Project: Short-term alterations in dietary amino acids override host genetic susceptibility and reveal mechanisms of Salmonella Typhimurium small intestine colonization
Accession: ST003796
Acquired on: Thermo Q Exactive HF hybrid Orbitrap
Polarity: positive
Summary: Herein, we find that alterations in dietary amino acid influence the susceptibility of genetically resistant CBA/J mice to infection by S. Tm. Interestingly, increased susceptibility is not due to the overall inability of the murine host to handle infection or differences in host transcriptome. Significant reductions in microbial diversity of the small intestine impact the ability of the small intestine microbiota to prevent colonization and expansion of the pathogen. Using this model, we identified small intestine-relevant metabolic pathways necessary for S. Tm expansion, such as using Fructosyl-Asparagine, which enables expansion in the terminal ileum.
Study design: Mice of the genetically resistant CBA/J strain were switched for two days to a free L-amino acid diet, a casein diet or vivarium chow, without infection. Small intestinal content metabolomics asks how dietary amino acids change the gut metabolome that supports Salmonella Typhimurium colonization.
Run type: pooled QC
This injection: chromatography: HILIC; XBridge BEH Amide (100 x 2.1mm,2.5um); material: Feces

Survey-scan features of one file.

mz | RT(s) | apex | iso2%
126.0219 | 191 | 1.8e6 | -
500.2946 | 191 | 1.8e6 | -
318.1811 | 191 | 1.5e6 | -
536.4584 | 191 | 6.2e5 | -
114.7304 | 191 | 6.0e5 | -
159.1169 | 191 | 5.8e5 | -
1033.0925 | 191 | 5.3e5 | -
1040.6048 | 191 | 1.4e6 | -
114.6190 | 191 | 1.0e6 | -
536.3344 | 191 | 2.0e6 | -
119.0855 | 191 | 4.9e5 | -
1046.6020 | 191 | 4.8e5 | -
782.4578 | 191 | 1.4e6 | -
423.1980 | 191 | 6.5e5 | -
154.0975 | 192 | 8.9e5 | -
1034.5937 | 193 | 2.2e6 | -
515.2867 | 193 | 2.0e6 | -
496.2725 | 193 | 9.7e5 | -
105.0699 | 193 | 6.0e5 | -
744.4095 | 193 | 5.3e5 | -
118.1225 | 193 | 5.0e5 | -
1029.5746 | 193 | 2.6e6 | -
133.3291 | 193 | 2.2e6 | -
229.1183 | 193 | 1.7e6 | -
497.3044 | 193 | 1.3e6 | -
133.3307 | 193 | 1.3e6 | -
516.3171 | 193 | 8.4e5 | -
760.4773 | 193 | 7.4e5 | -
530.2197 | 193 | 6.5e5 | -
561.3566 | 193 | 5.8e5 | -
547.3408 | 193 | 2.0e6 | -
519.2980 | 193 | 8.9e5 | -
92.0372 | 193 | 8.5e5 | -
232.1543 | 193 | 2.7e6 | -
337.2524 | 193 | 5.4e5 | -
516.2806 | 194 | 6.8e5 | -
362.2108 | 194 | 4.5e5 | -
253.1281 | 194 | 4.8e5 | -
270.1547 | 195 | 4.9e5 | -
114.0661 | 195 | 3.8e6 | -
516.2808 | 196 | 4.6e5 | -
74.0964 | 196 | 2.0e6 | -
407.2386 | 196 | 5.0e5 | -
534.3521 | 196 | 4.2e5 | -
530.3150 | 196 | 6.2e5 | -
1027.5588 | 197 | 4.4e5 | -
548.3443 | 197 | 6.6e5 | -
514.3596 | 197 | 5.0e5 | -
137.0458 | 197 | 3.5e6 | -
139.0502 | 197 | 8.9e5 | -
313.1544 | 198 | 5.1e5 | -
435.2600 | 198 | 4.6e5 | -
300.1553 | 198 | 5.2e5 | -
297.1225 | 199 | 5.1e5 | -
209.1020 | 200 | 5.9e5 | -
268.1039 | 200 | 2.2e6 | -
321.1113 | 200 | 1.2e6 | -
358.2445 | 200 | 9.5e5 | -
546.1927 | 200 | 8.2e5 | -
471.2018 | 201 | 6.0e5 | -
434.1702 | 201 | 1.1e6 | -
742.4162 | 202 | 1.5e6 | -
458.2018 | 202 | 1.0e6 | -
113.7582 | 202 | 7.5e5 | -
74.0964 | 203 | 2.8e6 | -
513.2707 | 203 | 6.0e5 | -
136.0482 | 203 | 4.6e5 | -
228.1284 | 204 | 2.9e6 | -
137.0458 | 204 | 1.5e6 | -
228.1221 | 204 | 6.7e5 | -
539.3225 | 204 | 1.9e6 | -
94.0654 | 204 | 1.3e6 | -
114.3752 | 204 | 7.1e5 | -
743.4195 | 204 | 5.8e5 | -
116.0703 | 204 | 1.2e6 | -
530.2976 | 205 | 1.8e6 | -
512.2675 | 205 | 1.7e6 | -
462.2330 | 205 | 6.7e5 | -
137.0458 | 205 | 3.5e6 | -
74.0964 | 205 | 2.9e6 | -
540.3259 | 206 | 9.6e5 | -
367.1551 | 206 | 4.9e5 | -
366.1518 | 207 | 2.8e6 | -
265.1546 | 207 | 4.5e5 | -
378.2385 | 207 | 7.7e5 | -
466.1345 | 208 | 6.6e5 | -
445.1127 | 208 | 1.1e6 | -
449.2757 | 208 | 4.8e5 | -
166.0724 | 209 | 9.1e5 | -
447.0919 | 209 | 2.1e6 | -
771.3812 | 210 | 7.0e5 | -
770.3684 | 210 | 4.5e5 | -
174.1489 | 210 | 1.0e6 | -
342.2386 | 211 | 1.1e6 | -
769.3650 | 211 | 9.4e5 | -
768.3845 | 211 | 4.8e5 | -
533.3482 | 211 | 2.5e6 | -
330.2385 | 211 | 1.5e6 | -
261.0903 | 212 | 1.1e6 | -
534.3035 | 212 | 9.0e5 | -
